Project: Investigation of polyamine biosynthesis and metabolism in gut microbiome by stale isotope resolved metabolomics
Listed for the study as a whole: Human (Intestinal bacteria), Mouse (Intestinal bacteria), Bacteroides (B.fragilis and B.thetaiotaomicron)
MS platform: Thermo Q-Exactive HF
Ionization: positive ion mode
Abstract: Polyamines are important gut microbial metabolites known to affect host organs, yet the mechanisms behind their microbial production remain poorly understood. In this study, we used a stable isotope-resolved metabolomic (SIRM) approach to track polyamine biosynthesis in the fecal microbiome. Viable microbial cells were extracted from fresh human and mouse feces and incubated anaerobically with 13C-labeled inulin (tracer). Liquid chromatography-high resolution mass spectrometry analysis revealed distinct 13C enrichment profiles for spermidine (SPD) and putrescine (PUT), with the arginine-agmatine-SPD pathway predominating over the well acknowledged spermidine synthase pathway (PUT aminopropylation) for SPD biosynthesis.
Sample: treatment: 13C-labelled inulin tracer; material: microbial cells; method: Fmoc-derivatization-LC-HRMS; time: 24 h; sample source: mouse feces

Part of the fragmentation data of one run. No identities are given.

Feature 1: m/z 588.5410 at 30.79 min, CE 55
# mz, Intensity
120.069, 84
257.000, 88
305.812, 91
369.848, 100

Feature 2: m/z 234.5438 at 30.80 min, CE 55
# mz, Intensity
55.999, 81
57.898, 81
67.007, 79
67.956, 100

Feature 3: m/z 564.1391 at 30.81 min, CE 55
# mz, Intensity
99.394, 86
123.425, 99
159.030, 93
278.087, 85
418.475, 100

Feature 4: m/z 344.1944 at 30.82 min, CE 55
# mz, Intensity
54.808, 68
56.919, 63
57.811, 90
60.857, 82
61.134, 78
61.947, 85
75.222, 66
79.319, 82
86.334, 96
88.204, 76
151.900, 100

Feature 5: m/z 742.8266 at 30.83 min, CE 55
# mz, Intensity
65.882, 86
123.022, 89
154.954, 82
192.061, 91
197.852, 100
232.089, 97
261.126, 90

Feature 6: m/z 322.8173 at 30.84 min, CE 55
# mz, Intensity
50.003, 81
61.163, 96
69.902, 98
80.085, 100
89.811, 96

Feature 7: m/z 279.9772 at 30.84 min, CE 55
# mz, Intensity
52.064, 88
59.364, 92
61.538, 93
71.513, 84
77.444, 100

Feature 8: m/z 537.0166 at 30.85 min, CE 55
# mz, Intensity
58.088, 85
85.006, 99
222.938, 100
262.135, 99

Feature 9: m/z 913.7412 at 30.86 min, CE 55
# mz, Intensity
94.544, 73
112.531, 67
158.707, 66
223.336, 86
337.099, 100
428.649, 76

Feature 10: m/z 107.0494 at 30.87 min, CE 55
# mz, Intensity
82.415, 87
87.047, 100

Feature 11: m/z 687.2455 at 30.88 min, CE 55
# mz, Intensity
51.990, 74
58.421, 88
65.000, 77
68.320, 76
71.433, 83
80.267, 92
457.618, 100

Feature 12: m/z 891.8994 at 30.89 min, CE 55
# mz, Intensity
70.980, 71
111.050, 79
115.875, 67
193.867, 81
244.723, 72
722.429, 100

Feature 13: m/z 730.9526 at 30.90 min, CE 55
# mz, Intensity
51.088, 72
53.181, 75
54.086, 84
54.337, 84
59.303, 77
60.065, 72
66.573, 78
82.661, 76
113.700, 92
208.529, 99
510.380, 100

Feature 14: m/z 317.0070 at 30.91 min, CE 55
# mz, Intensity
103.036, 88
120.027, 94
161.208, 100
298.322, 93

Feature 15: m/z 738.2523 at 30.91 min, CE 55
# mz, Intensity
134.947, 83
411.797, 91
475.356, 100
496.925, 93
619.838, 92

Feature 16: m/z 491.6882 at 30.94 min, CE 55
# mz, Intensity
59.407, 71
65.314, 65
72.693, 74
79.655, 68
90.193, 83
137.324, 91
313.811, 82
432.128, 100

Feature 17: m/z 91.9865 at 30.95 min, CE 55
# mz, Intensity
54.179, 95
74.229, 100

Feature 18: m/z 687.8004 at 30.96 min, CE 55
# mz, Intensity
93.117, 81
155.027, 79
177.814, 86
197.230, 86
270.873, 100
380.677, 95
399.678, 94

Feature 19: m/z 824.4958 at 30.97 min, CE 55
# mz, Intensity
199.154, 82
284.831, 81
535.260, 82
704.675, 100

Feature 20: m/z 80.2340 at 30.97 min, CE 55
# mz, Intensity
58.968, 100
59.881, 82
60.165, 82
69.101, 91
69.516, 90
72.385, 100
76.184, 100

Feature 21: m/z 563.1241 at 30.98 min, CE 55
# mz, Intensity
58.693, 69
70.670, 78
76.716, 78
94.079, 100
227.680, 97
338.425, 93
341.633, 89

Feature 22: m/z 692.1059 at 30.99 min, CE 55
# mz, Intensity
111.856, 93
128.137, 89
211.860, 100
472.337, 92

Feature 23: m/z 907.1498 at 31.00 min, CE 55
# mz, Intensity
65.083, 76
146.018, 80
162.871, 81
229.096, 100
269.267, 85
586.441, 98
886.484, 91
894.725, 93

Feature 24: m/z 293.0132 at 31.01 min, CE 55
# mz, Intensity
72.238, 83
73.727, 83
76.355, 91
78.239, 92
92.994, 100
190.473, 89
191.239, 94

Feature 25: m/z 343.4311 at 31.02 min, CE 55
# mz, Intensity
52.801, 71
53.461, 72
54.754, 74
56.003, 75
65.061, 75
74.247, 77
77.136, 82
82.288, 80
90.312, 77
118.522, 100
268.857, 90

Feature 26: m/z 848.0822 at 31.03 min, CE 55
# mz, Intensity
62.899, 68
91.111, 77
389.813, 92
771.420, 100

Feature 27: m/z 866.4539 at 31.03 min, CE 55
# mz, Intensity
68.906, 81
196.238, 77
211.123, 94
216.268, 79
242.853, 80
288.133, 79
338.774, 92
644.962, 89
659.866, 90
696.679, 100

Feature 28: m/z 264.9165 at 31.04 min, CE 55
# mz, Intensity
53.606, 83
55.849, 83
60.663, 83
68.831, 82
69.183, 94
79.224, 88
95.498, 98
101.077, 100
191.143, 98

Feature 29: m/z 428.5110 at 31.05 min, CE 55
# mz, Intensity
304.140, 100
376.466, 73
390.245, 88
398.882, 75

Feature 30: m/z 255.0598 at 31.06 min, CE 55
# mz, Intensity
50.267, 82
64.835, 100
79.985, 89
87.256, 88

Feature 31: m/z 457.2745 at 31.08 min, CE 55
# mz, Intensity
52.293, 60
59.119, 61
105.372, 73
106.693, 76
149.468, 72
167.773, 75
203.946, 100
300.442, 74

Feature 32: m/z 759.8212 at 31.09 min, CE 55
# mz, Intensity
53.218, 67
77.146, 73
77.268, 70
81.689, 78
82.005, 71
86.509, 76
97.556, 77
114.145, 80
626.584, 100

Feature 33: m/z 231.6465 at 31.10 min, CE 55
# mz, Intensity
51.779, 71
117.437, 100
178.753, 78

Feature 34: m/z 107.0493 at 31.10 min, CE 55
# mz, Intensity
58.119, 90
64.897, 96
73.215, 97
77.385, 100
86.539, 98

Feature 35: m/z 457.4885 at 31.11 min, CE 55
# mz, Intensity
55.173, 67
73.458, 74
85.652, 68
127.924, 75
238.784, 92
323.572, 99
352.453, 85
425.467, 100

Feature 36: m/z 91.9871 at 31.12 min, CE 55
# mz, Intensity
50.116, 88
57.019, 87
57.502, 86
70.022, 95
79.840, 100

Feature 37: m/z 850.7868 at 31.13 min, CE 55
# mz, Intensity
68.961, 81
71.385, 92
73.215, 79
89.450, 93
94.718, 89
96.029, 78
154.369, 100
536.625, 90

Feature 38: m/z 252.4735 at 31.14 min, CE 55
# mz, Intensity
51.135, 100
58.670, 82
63.845, 74
73.321, 91
75.301, 92
79.670, 79
79.754, 89
81.874, 79
85.318, 84

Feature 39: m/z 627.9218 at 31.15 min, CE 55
# mz, Intensity
185.142, 83
270.828, 98
331.854, 100
400.320, 100
467.152, 98

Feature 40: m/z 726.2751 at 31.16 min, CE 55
# mz, Intensity
131.171, 94
140.054, 86
167.800, 90
187.868, 87
329.821, 100

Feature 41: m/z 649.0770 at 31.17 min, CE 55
# mz, Intensity
63.903, 96
66.811, 87
86.851, 100
163.364, 87

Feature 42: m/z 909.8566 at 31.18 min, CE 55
# mz, Intensity
63.460, 75
67.373, 80
68.142, 80
73.498, 93
94.199, 84
94.436, 77
106.241, 100
138.942, 89
174.266, 96

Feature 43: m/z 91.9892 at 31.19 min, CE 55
# mz, Intensity
56.103, 85
64.243, 100
68.699, 93
83.548, 79
87.794, 90

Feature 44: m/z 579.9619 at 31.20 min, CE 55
# mz, Intensity
51.939, 84
75.778, 90
123.705, 90
135.354, 97
238.595, 90
435.559, 100

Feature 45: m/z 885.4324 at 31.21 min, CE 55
# mz, Intensity
204.056, 100
786.245, 86
800.209, 100
817.909, 97

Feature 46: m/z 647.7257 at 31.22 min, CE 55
# mz, Intensity
80.278, 68
116.482, 97
124.319, 89
185.282, 100
374.588, 93

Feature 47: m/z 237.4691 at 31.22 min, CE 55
# mz, Intensity
57.999, 76
66.733, 100
149.054, 78

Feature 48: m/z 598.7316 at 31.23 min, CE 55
# mz, Intensity
55.092, 99
72.870, 94
89.384, 88
106.242, 87
108.029, 97
111.238, 90
285.671, 95
558.561, 100

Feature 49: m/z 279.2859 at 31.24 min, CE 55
# mz, Intensity
53.238, 93
57.519, 86
72.306, 88
81.943, 100

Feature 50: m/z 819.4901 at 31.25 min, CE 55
# mz, Intensity
66.203, 81
80.401, 83
96.696, 87
112.458, 84
115.898, 90
145.114, 80
399.518, 84
569.932, 100

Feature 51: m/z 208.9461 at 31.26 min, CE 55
# mz, Intensity
61.059, 79
98.581, 85
110.129, 88
160.281, 91
185.252, 82
185.903, 100

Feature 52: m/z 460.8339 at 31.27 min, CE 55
# mz, Intensity
56.938, 74
75.333, 74
227.910, 81
228.654, 87
239.450, 87
317.745, 100

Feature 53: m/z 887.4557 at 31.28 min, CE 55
# mz, Intensity
216.139, 85
402.097, 87
559.598, 100
847.458, 100

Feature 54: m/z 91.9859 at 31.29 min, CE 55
# mz, Intensity
55.538, 100
63.171, 97
66.840, 96
70.727, 86
80.872, 93
82.830, 94

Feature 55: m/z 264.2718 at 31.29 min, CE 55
# mz, Intensity
50.835, 69
52.553, 70
54.549, 63
54.811, 80
59.517, 78
123.537, 79
157.223, 98
161.213, 100
211.113, 88
214.056, 91
214.259, 76

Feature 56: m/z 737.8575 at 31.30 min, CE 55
# mz, Intensity
95.040, 69
125.873, 87
156.165, 70
364.738, 100
431.237, 86

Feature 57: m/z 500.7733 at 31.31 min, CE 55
# mz, Intensity
50.209, 82
56.062, 98
70.500, 88
79.771, 100
84.397, 97

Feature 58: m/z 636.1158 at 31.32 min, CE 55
# mz, Intensity
59.779, 83
59.857, 76
77.696, 80
78.018, 100
80.345, 79
95.474, 90
108.588, 91
282.178, 94
561.828, 97

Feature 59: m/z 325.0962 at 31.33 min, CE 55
# mz, Intensity
51.245, 74
62.855, 82
63.350, 73
80.516, 78
97.789, 93
103.663, 97
106.390, 100
141.159, 90
204.547, 89
292.365, 92

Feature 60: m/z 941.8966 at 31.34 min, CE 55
# mz, Intensity
108.026, 77
132.114, 75
146.070, 79
217.916, 100
478.533, 80
589.566, 68
614.702, 72

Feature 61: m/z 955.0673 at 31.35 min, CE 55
# mz, Intensity
105.133, 93
295.231, 100
346.239, 98
531.232, 98
834.398, 98

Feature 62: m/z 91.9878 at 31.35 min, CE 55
# mz, Intensity
61.003, 100
88.504, 98

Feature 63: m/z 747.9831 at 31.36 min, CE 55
# mz, Intensity
53.901, 82
217.919, 75
234.970, 80
420.099, 100
686.375, 85

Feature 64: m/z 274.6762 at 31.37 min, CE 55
# mz, Intensity
57.695, 75
63.240, 100
67.693, 77
70.329, 76
81.317, 74
89.862, 88
90.864, 76
113.485, 87
123.055, 81
144.514, 86

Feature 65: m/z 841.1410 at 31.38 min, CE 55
# mz, Intensity
61.366, 70
78.765, 91
90.528, 89
119.763, 89
150.771, 100
202.586, 93
209.243, 90
209.690, 100
211.161, 78
386.053, 92

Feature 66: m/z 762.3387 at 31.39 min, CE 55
# mz, Intensity
56.897, 90
244.266, 88
301.953, 91
372.758, 100

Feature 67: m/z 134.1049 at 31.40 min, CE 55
# mz, Intensity
50.345, 73
53.056, 75
56.140, 76
57.699, 80
64.248, 96
88.663, 95
89.936, 89
93.557, 100

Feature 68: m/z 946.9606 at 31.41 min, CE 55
# mz, Intensity
158.882, 82
323.870, 78
394.803, 72
731.893, 100
782.119, 79

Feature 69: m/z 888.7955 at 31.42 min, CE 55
# mz, Intensity
86.087, 66
486.408, 100
560.255, 78
741.573, 74

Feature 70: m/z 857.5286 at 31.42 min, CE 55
# mz, Intensity
102.830, 79
493.915, 92
780.397, 100

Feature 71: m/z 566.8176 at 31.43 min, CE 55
# mz, Intensity
53.655, 64
54.763, 75
55.362, 74
59.128, 77
76.776, 83
78.305, 86
96.657, 83
107.768, 83
119.180, 70
211.099, 82
375.967, 100

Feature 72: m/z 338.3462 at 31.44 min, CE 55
# mz, Intensity
57.929, 83
62.722, 80
72.451, 90
78.155, 89
81.219, 79
106.879, 91
168.791, 100

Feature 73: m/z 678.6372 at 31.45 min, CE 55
# mz, Intensity
71.204, 72
80.460, 93
124.868, 75
136.130, 93
138.078, 98
159.695, 85
290.402, 100
356.560, 90

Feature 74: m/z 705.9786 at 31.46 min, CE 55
# mz, Intensity
53.166, 90
53.613, 75
62.968, 81
63.333, 89
98.659, 100
124.605, 95
282.034, 85
288.425, 90
